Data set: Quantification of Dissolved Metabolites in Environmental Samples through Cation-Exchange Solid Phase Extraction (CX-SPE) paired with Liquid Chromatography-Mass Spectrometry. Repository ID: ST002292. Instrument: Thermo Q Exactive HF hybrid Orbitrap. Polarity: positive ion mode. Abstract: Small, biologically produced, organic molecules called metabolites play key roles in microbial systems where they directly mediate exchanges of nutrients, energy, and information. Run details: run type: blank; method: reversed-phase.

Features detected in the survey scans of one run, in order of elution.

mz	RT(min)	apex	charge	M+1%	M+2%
197.537	9.57	9.4e4	-	-	-
568.349	9.57	8.6e4	1	38	-
468.058	9.57	4.9e4	-	-	-
119.086	9.57	2.2e5	-	-	-
215.090	9.57	2.0e5	-	-	-
167.549	9.57	2.0e5	-	-	-
274.090	9.57	2.0e5	-	-	-
174.034	9.57	2.0e5	-	-	-
102.092	9.57	1.9e5	-	-	-
209.077	9.57	1.9e5	-	-	-
370.067	9.57	1.5e5	-	-	-
163.133	9.57	1.1e5	-	-	-
190.058	9.57	9.4e4	-	-	-
319.133	9.57	9.3e4	-	-	-
317.091	9.57	9.1e4	-	-	-
380.096	9.57	8.7e4	-	-	-
176.554	9.57	7.8e4	-	-	-
189.065	9.57	7.7e4	-	-	-
488.099	9.57	7.1e4	-	-	-
199.054	9.57	6.9e4	-	-	-
185.115	9.57	5.6e4	-	-	-
332.120	9.57	5.5e4	-	-	-
392.288	9.57	5.0e4	-	-	-
181.072	9.57	5.0e4	-	-	-
196.550	9.57	5.0e4	-	-	-
180.544	9.57	4.2e4	-	-	-
247.596	9.58	2.0e5	2	30	-
268.110	9.58	1.9e5	2	31	-
281.139	9.58	1.5e5	-	-	-
199.181	9.58	1.2e5	-	-	-
156.991	9.58	1.2e5	-	-	-
453.168	9.58	1.2e5	-	-	-
228.232	9.58	9.4e4	-	-	-
488.301	9.58	8.8e4	-	-	-
612.375	9.58	7.4e4	-	-	-
315.096	9.58	7.2e4	-	-	-
200.201	9.58	6.1e4	-	-	-
182.027	9.58	4.7e4	-	-	-
476.265	9.58	3.8e4	-	-	-
141.014	9.58	9.2e4	-	-	-
